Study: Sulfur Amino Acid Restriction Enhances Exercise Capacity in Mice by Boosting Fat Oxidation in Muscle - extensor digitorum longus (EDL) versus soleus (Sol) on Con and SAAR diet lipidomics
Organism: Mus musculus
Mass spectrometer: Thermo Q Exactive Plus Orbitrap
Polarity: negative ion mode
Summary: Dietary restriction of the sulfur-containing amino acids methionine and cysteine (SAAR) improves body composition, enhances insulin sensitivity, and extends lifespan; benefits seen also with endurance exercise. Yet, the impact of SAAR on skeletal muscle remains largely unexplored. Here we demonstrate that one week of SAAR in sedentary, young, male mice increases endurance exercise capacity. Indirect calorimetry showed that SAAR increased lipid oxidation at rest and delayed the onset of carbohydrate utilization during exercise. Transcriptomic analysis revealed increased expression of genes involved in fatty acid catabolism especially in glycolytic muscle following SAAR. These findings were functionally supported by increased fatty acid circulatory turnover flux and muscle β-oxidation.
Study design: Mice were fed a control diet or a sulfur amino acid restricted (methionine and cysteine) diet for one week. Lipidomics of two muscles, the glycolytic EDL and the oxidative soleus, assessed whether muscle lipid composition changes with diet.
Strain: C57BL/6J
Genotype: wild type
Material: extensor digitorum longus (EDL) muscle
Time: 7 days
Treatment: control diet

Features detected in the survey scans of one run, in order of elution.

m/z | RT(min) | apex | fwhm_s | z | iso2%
764.500 | 12.97 | 3.5e5 | 18 | 1 | 41
519.348 | 12.97 | 2.2e5 | 24 | - | -
791.637 | 12.97 | 1.7e5 | 25 | - | -
787.841 | 12.97 | 1.4e5 | 13 | - | -
627.499 | 12.99 | 1.1e6 | 8 | 1 | -
550.333 | 12.99 | 7.1e5 | 8 | 1 | -
791.553 | 12.99 | 6.6e5 | 17 | 1 | -
779.295 | 12.99 | 4.9e5 | 14 | 1 | -
652.287 | 12.99 | 4.4e5 | 10 | - | -
658.276 | 12.99 | 2.5e5 | 18 | - | -
778.594 | 12.99 | 2.2e5 | 15 | - | -
719.618 | 12.99 | 2.1e5 | 17 | - | -
753.450 | 12.99 | 1.9e5 | 8 | - | -
271.228 | 12.99 | 1.5e5 | 59 | - | -
789.250 | 12.99 | 1.5e5 | 12 | - | -
856.510 | 13.01 | 7.2e5 | 10 | 1 | -
861.592 | 13.01 | 4.9e5 | 36 | - | -
830.533 | 13.01 | 4.1e5 | 12 | - | -
871.550 | 13.01 | 3.5e5 | 17 | - | -
611.411 | 13.01 | 2.6e5 | 12 | 1 | -
808.574 | 13.01 | 1.5e5 | 7 | - | -
833.757 | 13.01 | 1.4e5 | 10 | - | -
857.592 | 13.01 | 1.4e5 | 17 | - | -
810.529 | 13.03 | 1.2e6 | 12 | 1 | -
535.509 | 13.03 | 7.8e5 | 12 | 1 | -
874.559 | 13.03 | 5.1e5 | 15 | 1 | -
328.286 | 13.03 | 2.8e5 | 8 | - | -
651.593 | 13.03 | 2.4e5 | 17 | 1 | -
474.286 | 13.03 | 2.2e5 | 17 | - | -
445.369 | 13.03 | 1.6e5 | 18 | - | -
709.527 | 13.03 | 1.4e5 | 10 | - | -
649.578 | 13.03 | 1.4e5 | 28 | - | -
844.549 | 13.06 | 9.1e5 | 12 | 1 | -
623.562 | 13.06 | 3.3e5 | 14 | 1 | -
710.266 | 13.06 | 2.0e5 | 8 | - | -
284.296 | 13.06 | 1.4e5 | 6 | - | -
430.332 | 13.08 | 1.3e6 | 8 | 1 | -
537.379 | 13.08 | 6.8e5 | 12 | 1 | -
806.533 | 13.08 | 6.6e5 | 10 | - | -
510.395 | 13.08 | 5.7e5 | 10 | 1 | -
685.396 | 13.08 | 5.4e5 | 17 | 1 | -
737.284 | 13.08 | 2.3e5 | 8 | - | -
803.654 | 13.08 | 2.1e5 | 7 | - | -
831.533 | 13.08 | 2.0e5 | 11 | - | -
803.616 | 13.08 | 1.9e5 | 19 | - | -
725.427 | 13.08 | 1.9e5 | 8 | - | -
633.582 | 13.08 | 1.8e5 | 8 | - | -
671.415 | 13.08 | 1.6e5 | 12 | - | -
625.426 | 13.10 | 1.5e6 | 10 | 1 | 10
944.562 | 13.10 | 1.3e6 | 14 | 1 | -
521.384 | 13.10 | 1.0e6 | 11 | 1 | -
461.363 | 13.10 | 1.0e6 | 11 | 1 | -
709.647 | 13.10 | 9.6e5 | 10 | 1 | 16
821.533 | 13.10 | 9.5e5 | 10 | - | -
824.626 | 13.10 | 7.0e5 | 21 | - | -
777.631 | 13.10 | 6.8e5 | 10 | 1 | 25
745.609 | 13.10 | 5.8e5 | 18 | - | -
737.538 | 13.10 | 5.2e5 | 10 | 1 | 36
902.552 | 13.10 | 4.3e5 | 15 | 1 | -
739.406 | 13.10 | 4.2e5 | 8 | - | -
747.567 | 13.10 | 3.5e5 | 6 | 1 | -
621.583 | 13.10 | 2.7e5 | 10 | 1 | -
437.400 | 13.10 | 2.7e5 | 36 | - | -
282.280 | 13.10 | 2.2e5 | 11 | - | -
767.650 | 13.10 | 2.0e5 | 6 | - | -
347.153 | 13.10 | 2.0e5 | 17 | - | -
751.647 | 13.10 | 1.6e5 | 21 | - | -
647.597 | 13.10 | 1.5e5 | 19 | - | -
752.652 | 13.10 | 1.4e5 | 15 | - | -
687.541 | 13.13 | 9.6e5 | 10 | 1 | -
918.586 | 13.13 | 9.0e5 | 8 | 1 | -
732.294 | 13.13 | 5.0e5 | 8 | - | -
861.753 | 13.13 | 4.7e5 | 10 | - | -
551.540 | 13.13 | 4.6e5 | 14 | 1 | -
605.551 | 13.13 | 4.1e5 | 31 | 1 | -
840.517 | 13.13 | 3.8e5 | 12 | 1 | -
426.059 | 13.13 | 3.7e5 | 8 | - | -
487.262 | 13.13 | 3.6e5 | 8 | - | -
770.534 | 13.13 | 2.9e5 | 11 | 1 | -
760.912 | 13.13 | 2.8e5 | 8 | - | -
910.516 | 13.13 | 2.6e5 | 7 | - | -
802.538 | 13.13 | 2.4e5 | 7 | - | -
609.437 | 13.13 | 2.3e5 | 8 | 1 | -
865.533 | 13.13 | 2.2e5 | 14 | - | -
567.281 | 13.13 | 2.0e5 | 6 | - | -
369.337 | 13.13 | 1.8e5 | 17 | - | -
723.041 | 13.13 | 1.6e5 | 10 | - | -
808.491 | 13.15 | 1.4e6 | 10 | 1 | 14
686.477 | 13.15 | 6.7e5 | 17 | 1 | -
908.519 | 13.15 | 5.8e5 | 10 | - | -
794.534 | 13.15 | 5.4e5 | 11 | 1 | 23
519.478 | 13.15 | 5.3e5 | 12 | 1 | -
424.062 | 13.15 | 4.7e5 | 8 | - | -
284.259 | 13.15 | 2.9e5 | 14 | - | -
600.330 | 13.15 | 2.6e5 | 7 | - | -
787.657 | 13.15 | 2.5e5 | 53 | - | -
663.593 | 13.15 | 2.4e5 | 24 | 1 | -
908.598 | 13.15 | 2.3e5 | 8 | - | -
612.273 | 13.15 | 2.0e5 | 21 | - | -
653.572 | 13.15 | 1.8e5 | 12 | 1 | -
